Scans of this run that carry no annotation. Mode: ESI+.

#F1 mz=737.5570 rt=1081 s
263.2431:26 296.2486:16 310.2401:12 441.4023:13 454.3608:13 477.3195:18 485.3531:15 495.4134:15 498.4460:23 575.4122:11 586.4979:42 639.5078:18 646.4830:25 664.5902:13 677.4766:18 681.3850:13 691.3279:17 701.3978:14 702.4507:12 707.4491:16 719.3660:77 720.4182:100

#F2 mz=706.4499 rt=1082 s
184.0038:100 185.0021:6 221.0676:2 291.1501:3 349.2545:2 521.3861:12 559.3452:3 565.5374:7 577.4337:7 608.4496:3 615.3775:17 633.3980:31 660.3388:5 662.3809:2 670.4402:6 671.3799:11 688.4036:33 689.4496:23 697.3887:3

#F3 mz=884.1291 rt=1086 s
339.9738:14 510.0804:100 510.7441:3 528.0771:8 866.9813:10

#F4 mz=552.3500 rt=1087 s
163.9624:4 184.0491:100 185.0374:42 186.0388:27 411.2952:6 429.3037:4 496.2983:3 509.2643:75 509.8901:3 534.3237:6 535.5051:2

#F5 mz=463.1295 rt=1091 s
118.8774:73 123.8378:75 246.1749:74 253.9507:88 294.7256:79 317.7784:93 375.2796:100 427.2968:71

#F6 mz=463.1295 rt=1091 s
196.9573:30 347.2712:6 360.2713:6 361.3106:11 375.3215:16 379.2448:6 381.1820:27 389.2051:59 390.2835:9 392.9909:12 403.2859:8 406.1806:9 407.1898:75 417.2800:43 419.2222:16 420.2678:42 425.2813:7 427.2318:26 431.3313:39 435.3823:45 445.1845:100 446.2106:25

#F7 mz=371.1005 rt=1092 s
91.0574:11 149.0446:3 266.9984:5 268.9777:7 281.0500:3 285.0091:100 287.1638:28 299.0608:6 315.1585:94 339.0363:2 353.2422:2 355.0692:40

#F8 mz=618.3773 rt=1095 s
235.0880:6 279.1765:4 289.2351:6 291.2327:5 305.2923:5 335.1942:4 349.3244:5 364.2875:3 433.0883:3 461.2539:9 475.3170:6 477.4969:3 531.2010:40 536.5183:3 572.4244:3 573.4368:7 575.3742:6 583.4062:5 588.3661:3 600.3191:22 601.4116:100 609.7180:3

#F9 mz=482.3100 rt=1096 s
283.1190:2 339.2323:16 340.2447:13 341.2478:100 426.2541:4 464.2687:11 465.3329:14

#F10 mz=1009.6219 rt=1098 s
339.3366:14 389.3043:46 480.3000:20 512.3681:3 530.3250:100 531.0671:3 991.5267:5 992.5961:2

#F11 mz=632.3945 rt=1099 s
249.1080:6 264.2421:5 265.2470:5 293.1644:5 305.2277:10 349.1122:9 403.3012:5 447.3007:5 475.3028:16 491.3586:18 518.2523:24 529.3557:24 531.3229:6 551.3287:6 559.3417:8 572.4201:6 596.4216:6 597.3246:17 602.4015:38 614.3068:60 615.4183:100 623.3642:4

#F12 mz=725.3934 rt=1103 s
333.3000:22 339.9872:19 351.3366:100 361.2732:7 362.2337:12 364.2278:29 365.2191:23 496.3520:3 627.5438:13 665.4702:4 666.5223:14 669.3781:5 679.3143:4 681.5470:3 682.5422:3 689.5223:4 690.4601:2 695.4894:3 707.4030:34 708.3648:65

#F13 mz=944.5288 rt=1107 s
493.3067:15 549.3945:57 569.1429:13 628.4901:14 661.3967:12 666.4393:13 676.3003:15 684.5734:57 703.4595:69 745.3804:13 759.6530:13 782.9313:13 793.3589:44 808.6825:31 833.6047:98 837.7614:12 881.5330:12 884.6634:18 900.6963:19 909.4844:26 926.5256:100 927.5264:81

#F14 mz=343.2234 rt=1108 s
231.1455:5 233.0750:6 240.1673:12 259.0982:5 261.2194:5 269.2140:7 273.1260:5 283.1355:8 285.2911:4 286.2366:9 287.1193:43 297.1923:9 299.2064:5 301.1413:7 307.2198:16 311.1599:6 313.1426:4 315.1860:81 324.2823:10 325.2023:100 326.1727:5 326.9285:15

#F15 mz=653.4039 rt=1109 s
183.9991:24 259.0959:19 291.1970:6 335.0901:38 341.3016:6 377.1737:24 391.1052:61 468.3873:7 493.3747:18 510.3477:6 529.3807:15 530.4114:15 541.2914:10 593.3030:6 597.3074:74 598.2000:7 618.3018:8 623.3768:9 635.2997:100 636.3470:44 637.2581:11 638.8025:6

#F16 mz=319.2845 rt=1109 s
89.0567:15 106.0708:2 107.0561:3 109.0764:3 123.0678:2 133.0376:20 151.0419:100 221.1397:4 249.0963:11 257.1906:20 263.1393:3 273.1813:2 301.2257:34

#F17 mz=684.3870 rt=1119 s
184.0345:10 419.1749:7 429.0826:8 493.2623:3 573.2947:19 596.0034:2 666.5126:14 667.3698:100

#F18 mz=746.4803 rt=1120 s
184.0128:56 291.2589:2 543.3213:4 561.2784:10 599.3318:54 605.5781:58 617.3242:100 655.3998:58 673.3028:33 685.4901:3 703.5435:3 711.4512:58 712.0596:3 728.3002:9 729.4429:20

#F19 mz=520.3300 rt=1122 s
150.9657:8 165.0496:6 195.0373:12 209.1016:6 239.0208:3 253.0845:3 283.0482:6 291.2108:8 335.2506:5 377.1292:100 377.7315:4 502.4827:5 503.3302:30

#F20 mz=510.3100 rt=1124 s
184.0374:9 247.0819:8 367.3087:25 368.3077:34 369.2798:100 369.9251:4 453.2429:2 492.3551:10 493.3511:5

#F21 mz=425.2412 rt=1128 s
271.1020:15 351.1745:100 352.1164:2 355.1315:8 369.1683:10 379.1729:20 389.2535:4 407.2609:16 408.2964:5 425.2396:2

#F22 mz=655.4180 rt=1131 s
183.9974:15 185.0468:4 259.1408:19 298.2820:13 324.3286:3 377.2259:2 519.3578:3 543.3278:3 581.3434:12 596.6271:4 598.7015:2 599.3531:33 600.3289:2 625.3592:4 626.0403:3 637.4080:100 638.1633:24 639.1191:2

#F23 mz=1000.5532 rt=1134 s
265.2457:5 327.1280:4 457.3052:4 475.2995:18 549.3223:100 569.2758:10 609.3863:2 741.4053:46 742.5461:2 759.4186:60 792.8107:2 793.4455:15 833.4687:51 964.6927:4 965.5300:19 982.6153:7

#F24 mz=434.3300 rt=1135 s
112.9887:12 137.0639:11 143.0196:13 194.1739:10 224.8335:11 266.7069:11 305.1785:12 333.2392:73 334.2405:17 411.1537:10 434.3314:100

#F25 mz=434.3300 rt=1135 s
333.2329:100 334.2383:39 363.2405:66 364.2397:28 403.3251:12 404.3072:10 415.3209:15 416.3292:16

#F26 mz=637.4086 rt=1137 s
188.0483:3 203.0668:9 259.1364:100 260.1198:4 379.2416:3 581.3536:17

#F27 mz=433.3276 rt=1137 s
333.2346:100 345.2513:3 363.2337:63 364.1749:2 377.2508:3 403.3118:25 415.3124:35 416.2472:3 433.3250:27

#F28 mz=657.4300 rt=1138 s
259.0914:5 260.1514:4 261.1167:2 298.2570:4 299.1938:5 341.2458:7 537.3026:2 545.3411:2 582.2578:2 583.3812:6 597.4631:7 598.6918:2 599.3677:3 600.4043:5 601.3248:13 611.3707:7 622.4319:4 627.4557:8 639.3310:100 640.2200:28 641.3666:4 648.3275:2

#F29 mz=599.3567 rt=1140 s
184.0155:5 259.1367:31 288.3274:4 313.2659:27 319.2530:4 339.2355:8 377.2159:4 470.1718:4 487.1964:6 525.3892:4 536.5209:3 539.3041:6 540.3019:3 543.2993:18 553.4441:6 563.3445:9 569.3940:4 581.3021:93 582.1940:100 582.8879:4 590.3150:7 591.1387:4

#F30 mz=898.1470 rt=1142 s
339.9795:12 496.1044:3 524.0922:100 542.0852:11 837.5443:2 880.9974:11

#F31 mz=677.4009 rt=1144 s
183.9998:4 185.0764:1 377.2118:1 399.2262:1 604.4020:1 617.4281:30 621.4792:2 631.4619:1 647.4884:3 659.5771:5 660.4434:34 677.4108:100

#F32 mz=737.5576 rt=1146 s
235.0832:10 263.2417:19 292.2267:7 453.2579:22 471.2405:12 477.3862:12 495.4974:11 552.5465:13 603.5804:11 613.6089:8 618.4062:9 621.4301:7 639.4677:32 677.3799:78 681.3405:8 691.4261:10 701.4324:20 702.4995:13 707.5523:12 719.4893:100 720.4879:97 728.4183:10

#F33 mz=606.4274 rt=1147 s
135.1193:8 149.0593:11 184.0137:18 247.2556:15 249.3009:11 265.1860:100 266.1798:33 267.2006:45 268.2150:15 321.2969:16 341.2928:8 392.2771:15 442.3844:9 455.4547:12 465.3432:56 530.5002:11 531.5384:19 532.5698:8 570.4220:8 571.3574:17 588.4081:98 589.4116:51

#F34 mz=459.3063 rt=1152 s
219.1345:4 264.1632:7 289.3314:4 290.1672:27 292.1876:5 298.3002:3 308.1076:5 311.1510:31 325.1805:34 336.2980:4 339.2125:22 353.2144:10 366.2443:34 367.2263:6 383.2580:100 396.2401:72 399.1967:2 403.2015:50 413.2912:7 423.2283:3 441.2961:16 442.3107:47

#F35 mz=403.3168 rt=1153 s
251.1100:31 303.1640:10 315.1854:30 321.2077:5 329.1243:2 333.1906:100 343.1772:4 347.1435:13 385.2320:14

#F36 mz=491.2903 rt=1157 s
183.0698:9 193.1382:16 221.0864:33 221.7509:2 239.1421:24 389.2119:3 391.2443:2 399.1996:4 407.2449:2 417.2002:26 421.2994:4 435.2184:100 447.2869:12 455.2792:18 463.2846:2 473.2760:64

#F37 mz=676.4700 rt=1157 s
119.0852:35 120.0886:9 124.9995:2 133.0643:3 184.0728:100

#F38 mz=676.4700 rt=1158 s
183.9746:44 259.1882:3 260.1831:2 477.2080:5 491.3352:2 529.3597:5 545.2941:16 546.2625:67 547.2626:60 563.2661:9 564.2450:29 584.4053:3 585.3625:14 601.3420:7 602.3661:49 603.3455:100 604.1516:4 620.2869:5 641.4420:26 658.4788:24 659.4227:84 676.4772:14

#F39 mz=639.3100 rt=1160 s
219.1743:73 259.1692:5 260.1729:4 337.0238:9 338.0271:6 365.1959:3 393.0859:14 394.0894:15 395.0917:5 421.2582:4 469.1174:4 470.1212:9 471.1235:4 525.1805:17 526.1837:60 527.1865:31 527.3004:14 581.2430:12 582.2465:100 583.2490:65 583.3618:22 639.3157:6

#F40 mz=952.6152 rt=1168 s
341.1715:8 343.1622:9 516.3169:11 589.1808:16 625.5165:8 637.5131:13 691.4785:10 692.5471:15 746.5277:9 749.5898:13 804.5800:15 843.5527:10 867.5636:27 878.5790:9 896.7590:26 917.5224:15 918.4532:9 922.5110:9 924.5312:8 928.2443:10 934.7060:100 935.7395:54

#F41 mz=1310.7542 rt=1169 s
665.2444:7 674.3481:6 779.6093:6 814.5992:6 881.5261:7 900.4786:6 998.3560:4 1068.3174:4 1069.5894:7 1099.7456:5 1100.8588:13 1170.1277:5 1174.7443:7 1247.6957:18 1250.7894:2 1273.0369:4 1292.6877:21 1310.7594:100

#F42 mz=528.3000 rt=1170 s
148.9999:3 159.0189:5 163.0602:9 201.0299:4 205.0816:6 219.0654:4 231.0634:6 249.0722:10 275.1273:3 287.1045:5 305.1382:14 306.1508:3 323.1648:3 365.1778:59 366.1713:15 387.2638:3 453.3215:2 470.1513:5 471.2180:100 472.2202:35 509.3018:3 528.2983:9

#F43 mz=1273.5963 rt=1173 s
525.2045:11 581.2625:42 637.3141:100

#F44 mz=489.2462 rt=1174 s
201.1132:2 227.1872:2 307.1005:3 351.1768:2 359.1867:6 400.1643:5 401.0277:7 415.2236:16 418.3346:3 419.3100:4 429.3075:5 431.4388:2 433.1790:100 443.3333:3 453.2764:29 457.1885:3 471.2913:45 472.2861:7

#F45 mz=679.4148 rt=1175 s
183.9706:11 184.9487:2 401.1885:6 538.5046:4 618.4169:2 619.4050:12 623.4206:5 633.4564:3 643.3878:3 649.4260:7 660.5806:2 661.4714:19 662.4623:100

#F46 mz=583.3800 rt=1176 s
219.1373:80 471.1948:2 526.2028:17 527.2253:100 528.2225:3

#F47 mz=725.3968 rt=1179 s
333.2723:23 339.9426:20 351.3105:100 361.2890:12 362.2490:12 364.2197:45 365.2011:26 368.2578:4 540.4562:4 584.5160:5 627.4833:21 655.4561:3 665.5277:4 666.4506:22 669.4504:3 679.3255:5 681.1122:5 693.5074:3 695.2790:13 707.4039:30 708.4252:69 716.6890:5

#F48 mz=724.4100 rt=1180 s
183.9595:3 266.2989:2 361.3134:29 364.2218:100 539.4611:5 573.2902:2 583.4693:6 600.5529:2 626.6236:3 637.3685:3 664.4839:4 668.3389:3 675.5989:2 678.6237:3 681.5582:6 688.4310:3 689.5056:7 690.6161:2 693.9702:9 694.6168:7 706.4616:31 707.4421:29

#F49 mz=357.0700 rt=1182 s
125.0633:2 233.1276:6 266.9763:37 267.9832:56 268.9771:100 269.9836:4 270.9666:5 284.9922:4 285.9733:5 286.9875:12 300.2099:5 301.1429:10 314.2433:2 315.2231:4 321.2074:2 329.1913:3 338.2406:5 339.2074:21 340.0963:7 341.0241:10

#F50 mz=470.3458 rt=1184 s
270.2432:52 288.1847:9 316.2909:4 413.0493:5 414.0672:24 415.0093:3 432.3331:3 434.2950:2 451.3525:4 452.3324:100 453.2682:6 461.7425:2

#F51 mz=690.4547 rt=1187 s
184.0281:4 505.2953:12 543.3175:10 561.2738:100 569.5845:3 599.3643:25 617.3002:95 618.0265:3 631.3618:3 634.4133:3 655.5062:8 672.5283:12 673.4130:15 681.5825:16

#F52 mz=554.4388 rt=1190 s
295.1435:23 324.1820:3 354.2022:6 372.2190:100 413.2600:11 536.3543:7 537.3163:6 554.4426:22

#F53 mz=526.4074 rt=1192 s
195.0554:2 211.0356:5 267.0882:5 326.1429:8 344.1476:100 345.1565:3 365.1421:4 385.2477:20 469.1119:7 470.1195:30 471.1501:9 508.3361:16 509.3505:12

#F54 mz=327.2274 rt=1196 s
133.0304:6 135.0635:10 175.0525:5 177.0441:6 211.1499:7 215.1264:6 221.1429:6 239.1556:7 245.1371:8 250.9581:38 253.0974:7 257.1267:6 267.0684:6 271.0886:62 281.2811:17 283.1993:7 285.1414:15 291.1757:10 299.1817:17 308.2618:5 309.1828:100 310.1023:10

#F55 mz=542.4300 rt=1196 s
152.1503:4 195.1378:55 196.1411:37 197.1439:6 210.9650:3 281.1748:18 282.1781:21 306.7085:3 358.2223:9 359.2259:19 360.2288:8 427.3952:4 493.4146:3 519.7110:3 542.4313:100

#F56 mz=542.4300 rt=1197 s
138.9837:4 149.0652:6 151.0764:4 167.0742:4 195.0609:54 196.0650:37 197.0611:7 281.1220:83 282.1180:100 283.1143:28 311.1779:4 341.1727:4 358.1932:50 359.1816:91 360.1804:36 367.1652:6 493.3817:5 494.3755:5 523.4001:8 524.4128:12 525.3572:14 542.4263:95

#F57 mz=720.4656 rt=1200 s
183.9990:100 185.0214:5 259.1445:10 535.5588:8 543.2770:8 577.6054:3 579.3425:13 581.4642:9 599.3438:28 605.6221:6 622.5293:7 637.4252:85 651.3240:3 655.3820:93 660.3681:6 671.3744:6 674.4968:3 677.4402:4 684.4284:24 685.4814:5 702.4092:35 703.4019:18

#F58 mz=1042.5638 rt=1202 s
289.1327:18 493.2638:54 573.3111:14 609.3959:2 737.3238:3 759.4326:3 777.4210:100 857.4816:35 909.5314:5 927.5819:5 1024.7767:3 1025.6512:11

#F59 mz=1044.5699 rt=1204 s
289.1292:15 290.1002:12 493.3088:24 494.2704:32 495.3116:16 570.8845:3 573.4330:4 574.3738:5 575.2942:6 777.4544:13 778.4094:52 779.3858:100 858.5248:9 859.4484:29 911.5093:6 925.7026:2 929.6043:5 991.6757:3 1000.4319:2 1009.6404:4 1026.6696:12 1027.6996:15

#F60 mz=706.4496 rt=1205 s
184.0023:100 185.0811:3 521.1934:21 559.2933:10 565.5167:10 576.1800:5 577.2816:83 580.5499:3 608.4894:2 615.5151:3 632.5768:2 633.3715:10 636.1947:3 650.2203:2 660.4980:3 662.5817:3 670.4792:7 671.4453:4 676.5146:3 687.7963:4 688.4675:27 689.4716:18

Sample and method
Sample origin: Homo sapiens
Acquired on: LTQ Orbitrap Velos
Preparation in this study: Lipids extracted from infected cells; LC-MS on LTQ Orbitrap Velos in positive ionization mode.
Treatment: icSARS-CoV infection
Dose: MOI 5
Material: cells
Strain: 2B4
Method: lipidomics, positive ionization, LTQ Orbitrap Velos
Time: 72 h post-infection
Project: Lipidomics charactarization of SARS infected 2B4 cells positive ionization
